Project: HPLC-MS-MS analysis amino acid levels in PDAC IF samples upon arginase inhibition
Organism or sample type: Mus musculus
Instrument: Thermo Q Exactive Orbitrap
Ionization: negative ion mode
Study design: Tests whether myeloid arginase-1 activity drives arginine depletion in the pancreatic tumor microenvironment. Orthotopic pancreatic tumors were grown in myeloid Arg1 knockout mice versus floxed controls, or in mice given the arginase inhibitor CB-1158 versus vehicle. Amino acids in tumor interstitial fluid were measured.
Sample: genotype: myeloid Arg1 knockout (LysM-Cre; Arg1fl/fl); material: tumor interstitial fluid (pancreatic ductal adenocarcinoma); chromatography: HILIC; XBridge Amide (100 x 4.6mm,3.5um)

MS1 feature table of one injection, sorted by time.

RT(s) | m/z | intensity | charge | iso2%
270 | 180.0417 | 2.4e4 | - | -
271 | 126.9003 | 6.3e4 | - | -
271 | 138.0561 | 4.4e4 | - | -
271 | 249.0073 | 3.7e4 | - | -
271 | 121.0391 | 3.1e4 | - | -
271 | 209.8530 | 2.6e4 | - | -
271 | 153.0557 | 2.2e4 | - | -
273 | 178.8805 | 2.1e5 | - | -
273 | 157.8720 | 1.6e5 | - | -
273 | 180.8789 | 8.5e4 | - | -
273 | 92.0476 | 5.1e4 | - | -
273 | 219.9774 | 4.3e4 | - | -
273 | 320.9973 | 2.9e4 | - | -
273 | 190.8839 | 2.7e4 | - | -
273 | 112.9993 | 2.3e4 | - | -
273 | 343.2855 | 2.2e4 | - | -
273 | 60.0296 | 1.7e4 | - | -
274 | 155.8742 | 3.1e5 | - | -
274 | 110.9757 | 1.6e5 | - | -
274 | 242.0071 | 1.5e5 | - | -
274 | 247.8096 | 1.1e5 | - | -
274 | 306.9238 | 1.0e5 | - | -
274 | 235.9535 | 6.5e4 | - | -
274 | 156.9843 | 5.9e4 | - | -
274 | 159.8693 | 5.1e4 | - | -
274 | 249.8078 | 4.9e4 | - | -
274 | 129.0507 | 4.4e4 | - | -
274 | 162.8391 | 4.0e4 | - | -
274 | 201.9816 | 3.5e4 | - | -
274 | 159.9923 | 2.9e4 | - | -
274 | 200.0233 | 2.5e4 | - | -
274 | 143.0543 | 2.5e4 | - | -
274 | 126.0561 | 2.3e4 | - | -
274 | 192.8835 | 2.0e4 | - | -
274 | 197.9633 | 1.9e4 | - | -
274 | 417.0944 | 1.6e4 | - | -
274 | 162.0772 | 1.6e4 | - | -
276 | 130.9441 | 8.2e4 | - | -
276 | 169.0175 | 3.6e4 | - | -
276 | 167.9317 | 3.6e4 | - | -
276 | 241.0119 | 3.5e4 | - | -
276 | 115.9207 | 3.5e4 | - | -
276 | 160.8419 | 3.4e4 | - | -
280 | 91.0506 | 2.9e4 | - | -
280 | 165.8374 | 2.6e4 | - | -
280 | 165.0670 | 2.0e4 | - | -
282 | 100.9335 | 3.5e4 | - | -
282 | 420.2971 | 2.5e4 | - | -
282 | 114.9205 | 2.1e4 | - | -
283 | 139.0513 | 3.4e4 | - | -
283 | 163.8404 | 3.3e4 | - | -
283 | 111.9613 | 2.9e4 | - | -
283 | 230.0071 | 2.1e4 | - | -
283 | 104.0352 | 1.7e4 | - | -
285 | 211.0587 | 9.5e4 | - | -
285 | 188.9516 | 6.9e4 | - | -
285 | 227.0327 | 6.7e4 | - | -
285 | 181.0507 | 4.9e4 | - | -
285 | 129.0510 | 4.7e4 | - | -
285 | 129.0608 | 4.7e4 | - | -
285 | 190.9486 | 4.3e4 | - | -
285 | 415.2174 | 4.0e4 | - | -
285 | 404.0161 | 3.7e4 | - | -
285 | 119.0393 | 2.3e4 | - | -
285 | 66.0112 | 2.0e4 | - | -
286 | 130.0591 | 4.4e5 | 1 | -
286 | 202.0510 | 1.1e5 | - | -
286 | 211.8826 | 3.4e4 | - | -
286 | 214.0332 | 2.9e4 | - | -
286 | 268.0309 | 2.5e4 | - | -
286 | 147.9630 | 2.0e4 | - | -
286 | 299.2592 | 1.8e4 | - | -
287 | 171.0776 | 1.9e4 | - | -
289 | 129.0509 | 5.2e4 | - | -
289 | 165.0558 | 3.0e4 | - | -
289 | 193.1234 | 1.7e4 | - | -
289 | 241.1445 | 1.7e4 | - | -
290 | 414.2136 | 1.6e5 | - | -
290 | 183.1026 | 2.9e4 | - | -
290 | 190.8593 | 2.5e4 | - | -
290 | 140.0354 | 2.2e4 | - | -
292 | 257.8192 | 6.1e4 | - | -
292 | 119.0391 | 2.7e4 | - | -
292 | 114.9262 | 2.3e4 | - | -
292 | 173.0819 | 2.3e4 | - | -
292 | 199.0976 | 2.0e4 | - | -
292 | 236.9710 | 1.7e4 | - | -
293 | 175.0248 | 6.6e4 | - | -
293 | 216.8803 | 6.1e4 | - | -
293 | 254.0153 | 4.0e4 | - | -
293 | 145.0870 | 1.9e4 | - | -
293 | 150.0561 | 1.8e4 | - | -
293 | 120.0315 | 1.8e4 | - | -
295 | 243.8992 | 3.0e5 | - | -
295 | 143.9914 | 1.8e5 | - | -
295 | 231.9920 | 1.4e5 | - | -
295 | 130.9922 | 9.9e4 | - | -
295 | 318.7374 | 8.9e4 | - | -
295 | 141.0215 | 7.2e4 | - | -
295 | 255.8220 | 6.6e4 | - | -
295 | 189.8616 | 5.3e4 | - | -
295 | 287.0021 | 4.1e4 | - | -
295 | 148.9701 | 4.0e4 | - | -
295 | 141.0621 | 3.6e4 | - | -
295 | 184.9273 | 3.1e4 | - | -
295 | 158.1268 | 3.1e4 | - | -
295 | 209.0819 | 3.0e4 | - | -
295 | 193.0869 | 2.9e4 | - | -
295 | 143.0361 | 2.4e4 | - | -
295 | 257.1758 | 2.3e4 | - | -
296 | 261.8126 | 1.6e5 | - | -
296 | 225.9265 | 1.1e5 | - | -
296 | 245.8947 | 1.0e5 | - | -
296 | 182.9300 | 7.1e4 | - | -
296 | 63.9925 | 5.9e4 | - | -
296 | 383.2439 | 4.9e4 | - | -
296 | 105.9603 | 4.0e4 | - | -
296 | 191.8583 | 3.7e4 | - | -
296 | 305.2489 | 2.2e4 | - | -
298 | 218.8764 | 4.1e4 | - | -
298 | 124.9840 | 4.0e4 | - | -
298 | 62.9853 | 2.9e4 | - | -
298 | 134.8998 | 2.6e4 | - | -
299 | 61.9898 | 5.8e4 | - | -
299 | 201.8020 | 4.9e4 | - | -
299 | 62.0014 | 3.4e4 | - | -
299 | 165.0669 | 1.6e4 | - | -
302 | 197.8079 | 4.3e5 | - | -
302 | 195.8108 | 3.5e5 | - | -
302 | 224.8034 | 2.5e5 | - | -
302 | 316.7392 | 1.9e5 | - | -
302 | 199.8050 | 1.8e5 | - | -
302 | 259.8129 | 1.7e5 | - | -
302 | 125.9001 | 9.8e4 | - | -
302 | 215.8375 | 4.8e4 | - | -
302 | 226.8301 | 4.0e4 | - | -
302 | 143.0543 | 2.0e4 | - | -
302 | 299.8661 | 1.8e4 | - | -
303 | 182.0460 | 4.1e5 | - | -
303 | 226.8011 | 1.7e5 | - | -
303 | 153.8686 | 1.3e5 | - | -
303 | 465.1665 | 7.7e4 | - | -
303 | 288.1564 | 6.2e4 | - | -
303 | 401.2413 | 6.1e4 | - | -
303 | 228.7986 | 4.8e4 | - | -
303 | 160.1060 | 2.6e4 | - | -
303 | 135.0759 | 2.5e4 | - | -
303 | 374.2214 | 2.2e4 | - | -
303 | 77.0286 | 1.9e4 | - | -
305 | 270.7783 | 3.1e4 | - | -
305 | 236.9527 | 2.7e4 | - | -
305 | 268.7787 | 2.3e4 | - | -
306 | 134.8653 | 2.2e5 | - | -
306 | 256.9705 | 5.2e4 | - | -
306 | 280.1998 | 2.8e4 | - | -
306 | 122.0724 | 2.0e4 | - | -
306 | 326.1108 | 1.7e4 | - | -
306 | 171.0776 | 1.6e4 | - | -
308 | 169.8774 | 9.4e4 | - | -
309 | 132.8679 | 3.3e5 | - | -
309 | 171.8317 | 6.9e4 | - | -
309 | 60.0190 | 4.8e4 | - | -
309 | 434.2665 | 2.1e4 | - | -
309 | 305.2487 | 1.9e4 | - | -
309 | 197.0431 | 1.8e4 | - | -
309 | 66.0106 | 1.5e4 | - | -
311 | 68.0142 | 1.5e5 | - | -
311 | 236.0168 | 3.2e4 | - | -
311 | 157.0439 | 1.6e4 | - | -
311 | 150.0641 | 1.4e4 | - | -
312 | 134.8893 | 3.7e4 | - | -
312 | 293.2122 | 2.8e4 | - | -
312 | 61.9905 | 2.5e4 | - | -
314 | 169.8340 | 1.3e5 | - | -
314 | 161.9136 | 5.0e4 | - | -
314 | 171.8743 | 3.8e4 | - | -
314 | 146.9855 | 1.3e4 | - | -
315 | 158.9391 | 5.6e5 | - | -
315 | 248.9732 | 1.3e5 | - | -
315 | 167.8776 | 1.2e5 | - | -
315 | 167.8367 | 1.2e5 | - | -
315 | 136.8631 | 8.5e4 | - | -
315 | 159.9393 | 8.3e4 | - | -
315 | 138.8602 | 1.8e4 | - | -
315 | 255.2467 | 1.7e4 | - | -
315 | 154.8688 | 1.6e4 | - | -
315 | 117.0459 | 1.6e4 | - | -
317 | 60.0198 | 4.6e4 | - | -
317 | 417.2990 | 2.7e4 | - | -
317 | 134.9369 | 1.6e4 | - | -
318 | 208.9754 | 4.1e4 | - | -
320 | 266.0780 | 1.9e4 | - | -
320 | 61.9938 | 1.7e4 | - | -
320 | 367.3587 | 1.5e4 | - | -
321 | 162.9399 | 4.7e5 | - | -
321 | 132.9002 | 3.0e5 | - | -
321 | 143.1077 | 1.5e5 | - | -
321 | 155.8657 | 8.0e4 | - | -
321 | 164.9381 | 4.7e4 | - | -
321 | 134.8905 | 4.2e4 | - | -
